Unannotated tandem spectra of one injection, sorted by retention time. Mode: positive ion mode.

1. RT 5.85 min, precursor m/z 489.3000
433.157 100
432.244 33
377.105 13
376.114 8
431.521 5

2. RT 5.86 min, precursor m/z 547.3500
487.199 100
529.406 59
530.346 46
488.254 32
538.570 26
537.674 9
511.374 9
528.739 8
431.430 7
515.255 6

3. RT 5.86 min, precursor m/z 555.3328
537.306 100
519.368 26
313.204 13
457.211 12
538.286 12
509.303 9
487.397 9
361.190 8
511.208 8
523.429 8

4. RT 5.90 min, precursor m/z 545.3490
527.406 100
484.294 39
253.110 37
397.353 36
271.298 24
545.343 24
528.009 19
431.288 17
467.291 9
489.053 6

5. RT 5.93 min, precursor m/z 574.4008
487.175 100
555.378 47
556.260 44
488.263 16
431.110 16
452.443 13
277.210 9
477.192 9
343.234 9
270.239 8

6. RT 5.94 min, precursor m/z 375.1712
319.109 100
375.173 65
263.047 48

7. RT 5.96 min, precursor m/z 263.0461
245.250 100
235.144 19
205.242 16
183.093 15
246.182 15
151.115 12
137.089 11
123.080 9
219.111 6
141.064 4

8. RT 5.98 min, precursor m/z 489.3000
377.178 100
376.175 67
433.241 20
321.117 14
320.111 13
375.170 11
319.109 5
432.239 4

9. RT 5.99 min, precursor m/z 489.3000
433.168 100
432.220 31
377.123 12
376.130 8

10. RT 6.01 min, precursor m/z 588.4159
570.386 100
571.182 55
525.174 51
529.246 44
175.837 39
337.193 26
542.545 25
526.357 25
399.194 24
487.262 22

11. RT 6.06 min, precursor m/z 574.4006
487.317 100
555.487 82
556.546 80
293.326 39
431.225 37
488.285 29
532.680 22
538.405 18
263.149 16
418.318 14

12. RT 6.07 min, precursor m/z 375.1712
319.109 100
375.172 61
263.047 43

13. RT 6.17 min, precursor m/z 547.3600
529.429 100
284.872 87
306.851 77
511.415 70
386.820 45
109.101 38
123.041 35
507.826 35
125.875 35
137.134 34

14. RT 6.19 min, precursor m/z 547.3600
529.374 100
530.314 62
511.483 24
487.146 24
449.060 11
488.235 8
515.301 7
389.278 5
433.340 5
473.234 5

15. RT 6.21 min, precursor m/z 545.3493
527.362 100
545.357 49
485.341 21
184.030 19
509.407 18
184.892 16
487.111 15
513.266 15
429.275 12
501.358 11

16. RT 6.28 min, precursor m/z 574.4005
556.337 100
555.298 92
537.440 21
557.266 21
465.276 17
538.449 14
389.238 11
519.492 11
516.187 11
515.265 11

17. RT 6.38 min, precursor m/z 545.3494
527.332 100
184.090 66
509.414 12
485.202 12
487.692 11
528.182 11
185.004 10
526.373 9
385.423 7
429.332 6

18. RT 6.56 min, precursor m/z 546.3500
184.073 100
185.077 36
186.078 24
546.347 7
528.335 4

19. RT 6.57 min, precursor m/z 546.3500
528.283 100
184.005 93
529.295 62
527.331 39
185.002 36
186.012 21
526.262 4
485.175 4

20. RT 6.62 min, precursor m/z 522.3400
184.073 100
185.077 40
186.078 28
458.406 5
104.107 4

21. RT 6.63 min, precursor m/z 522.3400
504.290 100
184.021 77
185.005 35
503.361 22
186.005 22
486.354 6
485.362 5

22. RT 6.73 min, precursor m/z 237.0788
219.135 100
104.039 45
191.140 16
179.155 11
158.885 10
201.152 9
209.160 8
171.064 8
181.118 7
218.186 6

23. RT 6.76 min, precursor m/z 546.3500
184.073 100
104.107 38
185.077 35
186.078 21
546.345 19
105.110 11
485.203 9
167.980 9
528.336 8
503.214 4

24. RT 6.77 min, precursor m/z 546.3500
528.254 100
529.257 71
527.259 29
183.941 22
485.106 9
184.989 7
186.021 5

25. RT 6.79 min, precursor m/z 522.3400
184.073 100
522.346 56
104.107 44
185.077 38
186.078 27
504.335 15
105.110 15

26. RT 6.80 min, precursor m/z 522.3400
504.244 100
503.255 28
183.988 23
185.004 10
185.997 6
502.256 4

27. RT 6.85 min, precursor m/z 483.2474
483.248 100
184.073 58
104.107 23
146.982 23
337.274 12
464.314 6
185.077 4
439.222 4

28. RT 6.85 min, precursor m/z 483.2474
464.310 100
465.314 44
483.243 38
184.037 32
104.068 13
359.240 10
146.912 9
337.245 6

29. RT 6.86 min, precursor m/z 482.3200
464.267 100
184.010 26
104.073 11
359.205 5
146.892 4

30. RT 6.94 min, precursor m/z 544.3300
485.254 100
104.107 50
184.073 50
484.252 21
544.332 12
105.110 10
146.982 8

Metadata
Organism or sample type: Homo sapiens
Mass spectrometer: LTQ Velos ETD
Study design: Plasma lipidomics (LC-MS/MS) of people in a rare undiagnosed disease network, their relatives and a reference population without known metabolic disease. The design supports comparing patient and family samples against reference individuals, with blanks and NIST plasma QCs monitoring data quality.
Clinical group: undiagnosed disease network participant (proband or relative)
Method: LC-MS/MS lipidomics positive mode
Material: blood plasma
Title: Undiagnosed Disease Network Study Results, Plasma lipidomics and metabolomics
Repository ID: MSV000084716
